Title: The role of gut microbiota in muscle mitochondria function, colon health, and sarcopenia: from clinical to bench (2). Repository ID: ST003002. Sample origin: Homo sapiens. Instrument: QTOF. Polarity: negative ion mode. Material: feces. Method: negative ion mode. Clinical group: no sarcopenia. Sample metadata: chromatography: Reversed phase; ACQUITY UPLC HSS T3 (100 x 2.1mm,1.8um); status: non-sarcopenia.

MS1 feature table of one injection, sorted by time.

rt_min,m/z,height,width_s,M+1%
12.39,97.932,7.8e2,11,-
12.39,216.854,7.3e2,10,-
12.40,243.790,5.6e2,11,-
12.41,202.941,2.8e2,8,-
12.42,222.952,1.3e3,15,-
12.42,217.869,5.7e2,10,-
12.42,115.921,5.0e2,16,-
12.42,218.874,5.0e2,9,-
12.43,245.895,9.8e2,4,-
12.44,141.017,5.0e2,13,-
12.44,201.905,4.5e2,15,-
12.44,141.937,3.4e2,7,-
12.45,277.891,3.4e2,5,-
12.46,179.910,3.9e2,5,-
12.46,59.015,3.7e2,14,-
12.46,201.025,2.8e2,6,-
12.47,201.834,4.2e2,9,-
12.47,150.938,2.8e2,5,-
12.48,173.012,3.3e2,4,-
12.49,134.867,5.0e2,14,-
12.50,983.990,3.8e2,34,-
12.52,148.968,4.8e2,12,-
12.52,200.905,4.2e2,16,-
12.53,113.989,3.1e2,6,-
12.53,181.839,4.1e2,8,-
12.53,97.960,3.4e2,13,-
12.53,981.015,2.6e2,4,-
12.55,161.843,3.8e2,4,-
12.55,255.860,2.7e2,4,-
12.56,173.886,3.8e2,6,-
12.58,146.966,1.3e3,15,-
12.58,223.848,9.0e2,13,-
12.58,177.845,8.9e2,14,-
12.58,297.732,3.6e2,12,-
12.58,180.831,3.3e2,4,-
12.59,184.885,3.1e2,9,-
12.60,127.871,6.2e2,10,-
12.60,119.947,4.2e2,21,-
12.60,295.737,2.6e2,5,-
12.60,186.883,2.6e2,4,-
12.61,198.907,1.1e3,17,-
12.61,201.890,3.5e2,10,-
12.61,363.941,2.9e2,4,-
12.62,179.841,9.7e2,13,-
12.62,125.874,9.0e2,12,-
12.63,132.867,2.7e2,4,-
12.63,981.014,2.6e2,3,-
12.64,181.938,3.3e2,10,-
12.64,226.824,3.0e2,4,-
12.65,187.860,2.4e2,5,-
12.67,113.989,3.7e2,10,-
12.68,374.805,5.8e2,25,-
12.68,257.924,4.3e2,25,-
12.68,95.952,3.0e2,4,-
12.68,272.828,4.6e2,17,-
12.68,194.888,4.0e2,3,-
12.69,249.842,4.3e2,3,-
12.69,195.877,4.2e2,11,-
12.70,178.951,1.2e3,26,-
12.70,243.844,8.3e2,18,-
12.70,196.885,5.9e2,12,-
12.70,336.857,5.3e2,22,-
12.70,450.790,4.0e2,13,-
12.71,314.874,6.5e2,14,-
12.71,115.921,5.8e2,10,-
12.71,212.902,3.7e2,6,-
12.72,179.882,1.1e3,16,-
12.72,150.938,6.8e2,24,-
12.72,346.814,5.2e2,20,-
12.72,265.919,2.7e2,6,-
12.73,352.823,9.7e2,17,-
12.73,368.790,7.4e2,14,-
12.73,218.887,4.6e2,5,-
12.73,259.838,4.2e2,6,-
12.73,118.942,3.8e2,9,-
12.73,234.871,3.6e2,9,-
12.73,345.808,3.0e2,6,-
12.73,332.837,3.4e2,11,-
12.73,514.892,3.2e2,5,-
12.73,406.743,2.8e2,7,-
12.74,367.788,7.7e2,18,-
12.75,238.889,7.0e2,21,-
12.75,218.905,4.2e2,14,-
12.75,250.846,4.0e2,14,-
12.75,488.738,3.8e2,11,-
12.75,209.903,3.4e2,13,-
12.76,178.963,5.9e2,15,-
12.76,260.874,2.5e2,7,-
12.77,270.829,8.9e2,26,-
12.77,152.918,5.1e2,22,-
12.77,384.760,4.8e2,22,-
12.77,212.900,4.2e2,14,-
12.78,151.887,1.3e3,21,-
12.78,503.701,5.7e2,17,-
12.78,472.771,3.6e2,8,-
12.79,87.926,4.7e2,25,-
12.80,251.846,2.8e2,6,-
12.80,95.952,2.7e2,6,-
12.81,183.877,4.9e2,54,-
12.81,196.925,4.2e2,17,-
12.82,218.887,4.4e2,10,-
12.82,256.852,3.4e2,3,-
12.83,271.836,3.4e2,13,-
12.83,248.845,6.4e2,22,-
12.83,390.773,4.4e2,14,-
12.85,1036.991,2.6e2,4,-
12.86,198.808,3.3e2,8,-
12.87,245.864,5.7e2,11,-
12.87,249.842,4.5e2,3,-
12.88,405.828,3.8e2,9,-
12.89,389.769,6.3e2,26,-
12.89,113.989,3.9e2,3,-
12.90,226.824,3.8e2,21,-
12.91,162.893,3.1e2,2,-
12.92,245.843,4.2e2,15,-
12.92,358.839,2.7e2,4,-
12.93,287.831,5.2e2,20,-
12.93,260.874,2.8e2,6,-
12.93,329.841,6.3e2,33,-
12.93,180.831,5.0e2,42,-
12.93,203.858,4.6e2,47,-
12.93,249.846,3.5e2,5,-
12.93,275.824,3.1e2,3,-
12.94,249.835,4.3e2,7,-
12.95,390.772,3.3e2,5,-
12.95,514.892,2.9e2,5,-
12.96,365.808,2.4e2,4,-
12.97,265.919,3.5e2,2,-
12.97,172.881,3.0e2,8,-
12.98,200.945,3.9e2,36,-
12.99,159.860,2.4e2,3,-
13.02,157.863,5.6e2,9,-
13.02,166.833,2.5e2,5,-
13.02,405.827,3.4e2,9,-
13.02,181.937,3.4e2,30,-
13.02,273.827,3.3e2,5,-
13.03,118.942,3.9e2,10,-
13.03,983.988,2.4e2,5,-
13.03,113.989,2.3e2,4,-
13.05,198.808,3.7e2,3,-
13.06,214.880,3.0e2,3,-
13.07,514.892,3.1e2,4,-
13.08,216.877,2.8e2,4,-
13.09,305.797,5.6e2,34,-
13.12,223.822,3.8e2,10,-
13.12,221.825,7.0e2,18,-
13.17,405.827,2.6e2,4,-
13.17,172.881,3.1e2,10,-
13.20,186.883,3.9e2,6,-
13.22,166.833,3.0e2,7,-
13.25,168.912,3.7e2,15,-
13.25,1036.991,3.2e2,13,-
13.27,217.859,2.8e2,2,-
13.27,209.948,4.0e2,8,-
13.29,221.824,6.3e2,3,-
13.30,247.866,3.5e2,6,-
13.32,200.945,3.0e2,12,-
13.33,223.823,3.0e2,2,-
13.33,159.860,2.7e2,7,-
13.38,87.926,4.6e2,27,-
13.38,119.947,3.7e2,6,-
13.38,247.867,2.8e2,7,-
13.42,208.931,4.1e2,8,-
13.42,255.822,3.8e2,37,-
13.47,1036.991,2.9e2,5,-
13.47,181.896,3.2e2,4,-
13.47,150.938,3.2e2,20,-
13.49,393.892,3.6e2,11,-
13.52,267.938,3.2e2,2,-
13.52,81.954,2.8e2,8,-
13.53,221.824,5.1e2,4,-
13.53,147.946,2.6e2,5,-
13.54,223.822,3.2e2,4,-
13.55,329.842,3.0e2,4,-
13.55,216.877,2.7e2,5,-
13.56,267.935,3.2e2,2,-
13.57,139.873,3.2e2,13,-
13.59,195.906,3.8e2,26,-
13.60,183.877,3.6e2,5,-
13.61,217.861,3.5e2,16,-
13.62,200.945,2.8e2,4,-
13.63,192.932,3.6e2,23,-
13.65,185.876,4.8e2,28,-
13.65,203.857,3.6e2,7,-
13.66,243.898,9.9e2,46,-
13.66,514.891,2.5e2,4,-
13.67,250.979,2.8e2,5,-
13.68,181.897,3.3e2,5,-
13.68,223.821,3.0e2,4,-
13.69,149.917,3.1e2,6,-
13.70,180.831,3.2e2,2,-
13.71,178.951,3.7e2,12,-
13.72,247.867,3.2e2,4,-
13.74,267.938,4.1e2,14,-
13.75,194.956,3.4e2,11,-
13.76,143.991,2.9e2,7,-
13.78,178.962,3.0e2,3,-
13.79,393.892,3.7e2,8,-
13.80,146.939,3.6e2,23,-
13.86,217.861,3.3e2,7,-
13.87,221.824,6.3e2,9,-
13.87,193.816,3.9e2,14,-
13.90,143.991,3.1e2,4,-
13.92,195.770,3.7e2,4,-
13.95,983.992,2.6e2,4,-
13.96,157.863,3.4e2,10,-
